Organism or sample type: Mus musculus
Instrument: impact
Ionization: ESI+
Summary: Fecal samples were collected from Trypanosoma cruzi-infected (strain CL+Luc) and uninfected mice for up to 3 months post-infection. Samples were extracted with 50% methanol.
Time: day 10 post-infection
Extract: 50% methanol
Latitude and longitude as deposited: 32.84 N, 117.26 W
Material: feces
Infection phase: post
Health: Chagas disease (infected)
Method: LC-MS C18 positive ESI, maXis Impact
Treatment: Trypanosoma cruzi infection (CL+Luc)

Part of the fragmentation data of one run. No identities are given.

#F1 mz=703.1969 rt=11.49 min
m/z | 679.4629 | 467.3128 | 447.2957 | 438.2917 | 505.3382 | 496.3326 | 409.2706 | 621.4207 | 563.3797 | 389.2543
RA | 1000 | 998 | 988 | 919 | 871 | 836 | 833 | 793 | 783 | 739

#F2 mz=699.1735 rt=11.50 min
m/z | 117.0959 | 447.2947 | 505.3368 | 563.3794 | 621.4197 | 389.2525 | 679.4597 | 175.1366 | 438.2917 | 467.3124
RA | 1000 | 960 | 863 | 718 | 708 | 687 | 685 | 648 | 625 | 602

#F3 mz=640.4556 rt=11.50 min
m/z | 453.2962 | 490.3135 | 482.3287 | 637.4122 | 117.0964 | 540.3591 | 439.2828 | 511.3423 | 467.8128 | 175.1367
RA | 1000 | 955 | 807 | 749 | 714 | 688 | 682 | 665 | 646 | 598

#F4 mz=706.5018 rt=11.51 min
m/z | 679.4620 | 438.2908 | 467.3123 | 447.2953 | 409.2699 | 389.2538 | 505.3364 | 621.4193 | 496.3328 | 563.3785
RA | 1000 | 991 | 956 | 943 | 793 | 789 | 788 | 786 | 777 | 698

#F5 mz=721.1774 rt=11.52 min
m/z | 447.2946 | 467.3116 | 409.2697 | 438.2904 | 679.4645 | 460.3049 | 489.3245 | 505.3382 | 433.2788 | 563.3779
RA | 1000 | 906 | 900 | 864 | 850 | 787 | 784 | 749 | 743 | 731

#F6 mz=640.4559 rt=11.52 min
m/z | 117.0954 | 482.3188 | 621.4038 | 519.3341 | 447.2856 | 497.3242 | 395.2535 | 490.3178 | 496.3347 | 467.3145
RA | 1000 | 821 | 794 | 791 | 751 | 742 | 682 | 664 | 648 | 627

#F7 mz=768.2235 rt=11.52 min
m/z | 175.1350 | 117.0959 | 504.3301 | 737.5049 | 447.2935 | 233.1787 | 695.4608 | 99.0858 | 679.4653 | 157.1280
RA | 1000 | 916 | 903 | 794 | 734 | 691 | 679 | 670 | 658 | 632

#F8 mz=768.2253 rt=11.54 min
m/z | 117.0962 | 175.1381 | 563.3771 | 389.2511 | 533.3488 | 505.3308 | 99.0849 | 475.3065 | 504.3301 | 621.4182
RA | 1000 | 546 | 537 | 527 | 525 | 521 | 515 | 505 | 496 | 490

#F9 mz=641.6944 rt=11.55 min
m/z | 402.2628 | 117.0958 | 409.2686 | 639.3904 | 175.1363 | 460.3040 | 505.3325 | 467.3094 | 606.3948 | 621.4212
RA | 1000 | 965 | 895 | 886 | 859 | 859 | 754 | 729 | 719 | 671

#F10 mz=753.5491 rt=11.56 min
m/z | 706.1556 | 706.4850 | 117.0960 | 419.2659 | 482.3149 | 467.3095 | 438.2887 | 496.3281 | 175.1355 | 706.8167
RA | 1000 | 813 | 717 | 688 | 664 | 624 | 607 | 604 | 603 | 581

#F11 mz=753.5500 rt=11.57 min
m/z | 706.1462 | 706.8215 | 706.4866 | 117.0956 | 453.2951 | 175.1377 | 424.2730 | 395.2526 | 482.3177 | 511.3371
RA | 1000 | 896 | 889 | 857 | 762 | 741 | 740 | 738 | 687 | 677

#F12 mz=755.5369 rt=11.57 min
m/z | 706.4849 | 482.3149 | 737.5034 | 467.3120 | 453.2944 | 395.2533 | 438.2893 | 496.3292 | 117.0951 | 706.1504
RA | 1000 | 752 | 750 | 726 | 626 | 608 | 582 | 582 | 562 | 559

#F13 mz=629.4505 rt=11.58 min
m/z | 453.2917 | 525.3533 | 226.9522 | 496.3276 | 389.2506 | 496.8304 | 467.3091 | 482.3073 | 555.3716 | 158.9662
RA | 1000 | 979 | 976 | 820 | 804 | 800 | 747 | 743 | 730 | 702

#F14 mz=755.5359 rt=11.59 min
m/z | 706.4822 | 482.3146 | 511.3367 | 117.0948 | 467.3082 | 737.4979 | 424.2727 | 409.2683 | 453.2936 | 679.4576
RA | 1000 | 912 | 872 | 845 | 768 | 768 | 731 | 717 | 716 | 668

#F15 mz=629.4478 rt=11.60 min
m/z | 117.0934 | 496.3260 | 380.2451 | 482.3213 | 409.7672 | 533.3456 | 525.3505 | 158.9670 | 547.3590 | 431.2715
RA | 1000 | 867 | 818 | 808 | 774 | 748 | 719 | 715 | 708 | 692

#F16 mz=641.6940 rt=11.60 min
m/z | 467.3112 | 563.3661 | 554.3708 | 639.3977 | 525.3472 | 438.7888 | 117.0956 | 438.2847 | 409.2616 | 505.3246
RA | 1000 | 937 | 800 | 762 | 667 | 660 | 654 | 652 | 609 | 592

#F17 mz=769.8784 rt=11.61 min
m/z | 475.3058 | 438.2859 | 533.3487 | 409.2663 | 447.2941 | 446.2883 | 504.3274 | 99.0858 | 467.3082 | 389.2473
RA | 1000 | 977 | 789 | 783 | 770 | 767 | 736 | 691 | 638 | 613

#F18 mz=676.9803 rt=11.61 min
m/z | 674.6984 | 117.0965 | 674.4442 | 175.1330 | 475.3045 | 674.9476 | 461.2981 | 410.2530 | 675.4344 | 439.2788
RA | 1000 | 687 | 565 | 478 | 438 | 412 | 404 | 402 | 381 | 375

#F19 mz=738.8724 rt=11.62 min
m/z | 117.0948 | 447.2902 | 431.2809 | 735.4979 | 175.1363 | 402.2553 | 489.3193 | 723.4775 | 679.4534 | 233.1761
RA | 1000 | 754 | 709 | 656 | 595 | 571 | 569 | 559 | 534 | 526

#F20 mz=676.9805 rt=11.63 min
m/z | 674.6907 | 675.4484 | 117.0947 | 674.4433 | 99.0849 | 674.9415 | 563.3674 | 133.0900 | 396.2407 | 175.1333
RA | 1000 | 901 | 837 | 624 | 571 | 565 | 522 | 514 | 490 | 480

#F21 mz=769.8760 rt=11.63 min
m/z | 117.0942 | 447.2906 | 505.3270 | 438.2833 | 706.1495 | 475.3053 | 504.3252 | 467.3026 | 737.5005 | 563.3710
RA | 1000 | 973 | 948 | 939 | 920 | 914 | 886 | 818 | 814 | 788

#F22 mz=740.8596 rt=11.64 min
m/z | 438.2858 | 737.4933 | 447.2928 | 117.0952 | 489.3169 | 431.2771 | 460.3007 | 518.3409 | 467.3091 | 389.2520
RA | 1000 | 834 | 826 | 803 | 793 | 784 | 775 | 775 | 760 | 704

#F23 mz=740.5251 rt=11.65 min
m/z | 467.3088 | 431.2812 | 737.4952 | 460.2997 | 489.3218 | 409.2668 | 518.3436 | 117.0952 | 447.2925 | 438.2877
RA | 1000 | 912 | 804 | 776 | 768 | 761 | 749 | 746 | 715 | 715

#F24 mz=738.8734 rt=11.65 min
m/z | 438.2885 | 409.2666 | 447.2909 | 505.3339 | 467.3058 | 489.3225 | 431.2820 | 460.3029 | 496.3294 | 607.4018
RA | 1000 | 878 | 852 | 826 | 807 | 802 | 796 | 788 | 787 | 776

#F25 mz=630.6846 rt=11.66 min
m/z | 496.3310 | 525.3491 | 554.3726 | 595.3687 | 409.2647 | 438.2902 | 512.3220 | 158.9687 | 496.8232 | 226.9532
RA | 1000 | 833 | 817 | 751 | 719 | 716 | 713 | 656 | 614 | 606

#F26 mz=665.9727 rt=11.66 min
m/z | 663.4401 | 663.6865 | 117.0944 | 663.9319 | 226.9546 | 562.3683 | 504.3238 | 664.1895 | 389.2519 | 133.0896
RA | 1000 | 592 | 569 | 467 | 432 | 393 | 378 | 338 | 324 | 323

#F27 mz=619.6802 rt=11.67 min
m/z | 617.4023 | 117.0954 | 460.3019 | 467.3119 | 547.3604 | 525.8491 | 438.2856 | 468.3005 | 525.3571 | 617.9006
RA | 1000 | 670 | 647 | 617 | 560 | 552 | 525 | 478 | 451 | 442

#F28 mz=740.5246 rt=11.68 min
m/z | 460.3034 | 518.3475 | 431.2824 | 737.5015 | 409.2693 | 563.3793 | 117.0953 | 402.2605 | 438.2903 | 447.2969
RA | 1000 | 925 | 900 | 859 | 823 | 816 | 790 | 771 | 733 | 729

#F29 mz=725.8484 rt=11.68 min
m/z | 706.4868 | 706.1559 | 467.3105 | 438.2884 | 409.2696 | 496.3321 | 706.8229 | 679.4619 | 380.2482 | 447.2950
RA | 1000 | 959 | 879 | 760 | 711 | 708 | 569 | 559 | 525 | 518

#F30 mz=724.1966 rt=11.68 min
m/z | 721.1611 | 721.4998 | 447.2928 | 720.8275 | 621.4177 | 467.3110 | 706.1513 | 505.3386 | 438.2924 | 409.2694
RA | 1000 | 984 | 699 | 692 | 640 | 631 | 626 | 618 | 617 | 599

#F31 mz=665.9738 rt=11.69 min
m/z | 663.6942 | 226.9558 | 175.1354 | 468.2987 | 446.2870 | 555.3624 | 663.4438 | 117.0949 | 432.2725 | 497.3263
RA | 1000 | 913 | 811 | 726 | 709 | 706 | 695 | 631 | 615 | 606

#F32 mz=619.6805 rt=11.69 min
m/z | 409.2676 | 467.3076 | 496.3307 | 438.2903 | 617.4123 | 175.1367 | 525.8608 | 380.7501 | 374.2298 | 431.2854
RA | 1000 | 934 | 857 | 816 | 805 | 662 | 647 | 636 | 603 | 563

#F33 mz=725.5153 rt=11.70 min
m/z | 409.2712 | 467.3134 | 447.2950 | 505.3385 | 621.4200 | 438.2904 | 389.2542 | 525.3547 | 706.4884 | 679.4669
RA | 1000 | 921 | 789 | 785 | 778 | 774 | 729 | 728 | 712 | 709

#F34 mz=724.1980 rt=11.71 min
m/z | 409.2704 | 447.2956 | 679.4625 | 438.2935 | 496.3318 | 389.2537 | 467.3127 | 117.0963 | 505.3363 | 563.3786
RA | 1000 | 950 | 946 | 912 | 873 | 860 | 799 | 796 | 793 | 722

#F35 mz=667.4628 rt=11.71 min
m/z | 665.9591 | 410.2623 | 577.3787 | 226.9552 | 417.2665 | 446.2868 | 511.3393 | 475.3082 | 497.3234 | 175.1381
RA | 1000 | 820 | 614 | 568 | 526 | 518 | 449 | 421 | 410 | 408

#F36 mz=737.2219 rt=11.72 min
m/z | 467.3113 | 431.2836 | 489.3266 | 460.3051 | 402.2639 | 409.2710 | 438.2909 | 433.2807 | 389.2535 | 518.3470
RA | 1000 | 963 | 941 | 911 | 893 | 883 | 869 | 817 | 807 | 801

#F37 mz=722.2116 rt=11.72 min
m/z | 438.2911 | 409.2706 | 467.3123 | 447.2959 | 679.4628 | 389.2550 | 505.3365 | 496.3329 | 380.2516 | 117.0957
RA | 1000 | 771 | 751 | 703 | 690 | 688 | 686 | 637 | 589 | 561

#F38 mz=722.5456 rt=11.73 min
m/z | 438.2919 | 467.3113 | 447.2969 | 496.3328 | 409.2712 | 117.0954 | 621.4207 | 505.3395 | 679.4611 | 389.2551
RA | 1000 | 912 | 787 | 774 | 744 | 655 | 646 | 639 | 607 | 596

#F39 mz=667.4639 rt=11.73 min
m/z | 665.9532 | 117.0974 | 99.0850 | 410.2603 | 226.9539 | 496.3308 | 431.2870 | 497.3250 | 554.3702 | 446.2887
RA | 1000 | 824 | 754 | 699 | 693 | 689 | 665 | 655 | 616 | 590

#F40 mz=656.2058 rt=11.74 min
m/z | 468.3025 | 117.0964 | 417.2641 | 548.3611 | 584.3892 | 175.1390 | 577.3883 | 389.2513 | 424.2759 | 562.3738
RA | 1000 | 996 | 985 | 890 | 882 | 878 | 871 | 852 | 840 | 833

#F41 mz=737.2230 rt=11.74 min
m/z | 460.3038 | 431.2840 | 117.0957 | 489.3257 | 496.3351 | 467.3137 | 438.2888 | 409.2716 | 375.2370 | 402.2620
RA | 1000 | 914 | 892 | 875 | 827 | 814 | 802 | 778 | 759 | 743

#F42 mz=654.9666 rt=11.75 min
m/z | 652.6865 | 652.4395 | 497.3258 | 424.2789 | 453.2964 | 526.3455 | 533.3515 | 651.4363 | 461.2918 | 468.3012
RA | 1000 | 993 | 824 | 812 | 667 | 622 | 614 | 583 | 559 | 554

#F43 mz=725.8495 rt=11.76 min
m/z | 467.3115 | 438.2916 | 409.2700 | 496.3333 | 447.2948 | 679.4634 | 389.2538 | 505.3374 | 525.3541 | 621.4196
RA | 1000 | 978 | 966 | 928 | 918 | 832 | 724 | 705 | 696 | 696

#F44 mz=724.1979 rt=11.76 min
m/z | 438.2920 | 467.3112 | 447.2944 | 621.4211 | 679.4608 | 496.3309 | 409.2700 | 389.2531 | 117.0959 | 505.3353
RA | 1000 | 967 | 919 | 805 | 789 | 771 | 743 | 739 | 729 | 719

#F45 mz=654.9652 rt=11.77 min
m/z | 424.2788 | 446.2807 | 540.3613 | 652.6890 | 504.3334 | 497.3238 | 649.4293 | 652.4417 | 653.4282 | 461.2919
RA | 1000 | 990 | 982 | 931 | 917 | 865 | 861 | 799 | 747 | 743

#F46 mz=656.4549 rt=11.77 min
m/z | 117.0965 | 446.2839 | 548.3570 | 461.2971 | 533.3543 | 511.3400 | 497.3195 | 403.2521 | 490.3147 | 504.3314
RA | 1000 | 919 | 859 | 857 | 834 | 822 | 770 | 757 | 706 | 688

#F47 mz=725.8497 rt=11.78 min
m/z | 467.3121 | 438.2912 | 496.3330 | 679.4618 | 447.2957 | 409.2708 | 563.3788 | 389.2542 | 621.4188 | 380.2498
RA | 1000 | 962 | 867 | 819 | 762 | 751 | 666 | 658 | 642 | 639

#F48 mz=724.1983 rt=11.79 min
m/z | 447.2961 | 496.3321 | 438.2915 | 467.3111 | 679.4632 | 409.2704 | 621.4203 | 505.3369 | 117.0958 | 563.3796
RA | 1000 | 989 | 972 | 959 | 945 | 871 | 865 | 823 | 778 | 778

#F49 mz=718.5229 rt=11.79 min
m/z | 447.2961 | 438.2911 | 117.0965 | 467.3143 | 679.4633 | 621.4225 | 505.3356 | 175.1372 | 409.2697 | 496.3329
RA | 1000 | 975 | 927 | 887 | 872 | 776 | 759 | 734 | 719 | 717

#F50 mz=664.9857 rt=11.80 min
m/z | 467.3098 | 525.3557 | 226.9573 | 438.2862 | 117.0955 | 645.4420 | 389.2503 | 563.3650 | 645.1863 | 433.2796
RA | 1000 | 916 | 776 | 737 | 728 | 659 | 604 | 593 | 555 | 551

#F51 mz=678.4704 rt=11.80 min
m/z | 467.3111 | 489.3246 | 496.3326 | 676.9684 | 525.3499 | 491.3048 | 583.4017 | 447.2908 | 554.3738 | 607.3931
RA | 1000 | 968 | 873 | 800 | 794 | 781 | 718 | 708 | 670 | 648

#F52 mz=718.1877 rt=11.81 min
m/z | 117.0959 | 447.2983 | 505.3364 | 563.3779 | 438.2922 | 467.3104 | 679.4630 | 714.9828 | 496.3340 | 175.1372
RA | 1000 | 788 | 739 | 736 | 730 | 627 | 619 | 599 | 593 | 592

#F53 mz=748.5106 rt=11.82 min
m/z | 725.8361 | 725.5014 | 726.1723 | 726.5060 | 726.8395 | 744.8389 | 745.1804 | 745.5048 | 727.1716 | 745.8438
RA | 1000 | 942 | 708 | 412 | 188 | 89 | 57 | 56 | 39 | 32

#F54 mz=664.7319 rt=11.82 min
m/z | 554.3812 | 438.2891 | 645.4382 | 645.1821 | 496.3316 | 467.3134 | 226.9556 | 409.2678 | 525.3555 | 547.3650
RA | 1000 | 944 | 877 | 821 | 789 | 765 | 603 | 579 | 553 | 525

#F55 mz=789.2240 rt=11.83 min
m/z | 380.2536 | 725.5073 | 467.3147 | 447.2969 | 504.3304 | 117.0949 | 475.3040 | 505.3366 | 389.2537 | 504.8268
RA | 1000 | 836 | 824 | 811 | 793 | 770 | 757 | 743 | 734 | 700

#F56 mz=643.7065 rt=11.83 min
m/z | 640.4173 | 640.9178 | 641.4230 | 475.3102 | 555.3656 | 395.2466 | 511.3380 | 439.2828 | 482.3129 | 446.2896
RA | 1000 | 908 | 879 | 793 | 753 | 687 | 678 | 621 | 612 | 552

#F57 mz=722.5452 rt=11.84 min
m/z | 438.2922 | 467.3120 | 409.2704 | 679.4637 | 447.2964 | 496.3335 | 389.2553 | 505.3388 | 525.3559 | 621.4200
RA | 1000 | 863 | 862 | 771 | 767 | 743 | 635 | 635 | 610 | 607

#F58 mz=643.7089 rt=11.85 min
m/z | 640.9151 | 497.3316 | 641.4210 | 475.3064 | 640.4148 | 431.2856 | 461.2931 | 641.9236 | 453.2927 | 424.2773
RA | 1000 | 837 | 755 | 632 | 611 | 592 | 581 | 562 | 550 | 545

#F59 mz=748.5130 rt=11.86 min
m/z | 725.8365 | 725.5019 | 726.1699 | 726.5060 | 745.1766 | 726.8366 | 744.8442 | 745.5151 | 727.1758 | 725.7198
RA | 1000 | 809 | 626 | 336 | 130 | 126 | 84 | 81 | 30 | 24

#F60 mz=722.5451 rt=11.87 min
m/z | 438.2921 | 467.3126 | 447.2965 | 496.3339 | 409.2719 | 679.4638 | 505.3391 | 563.3808 | 621.4212 | 525.3557
RA | 1000 | 969 | 816 | 807 | 795 | 786 | 669 | 656 | 644 | 636
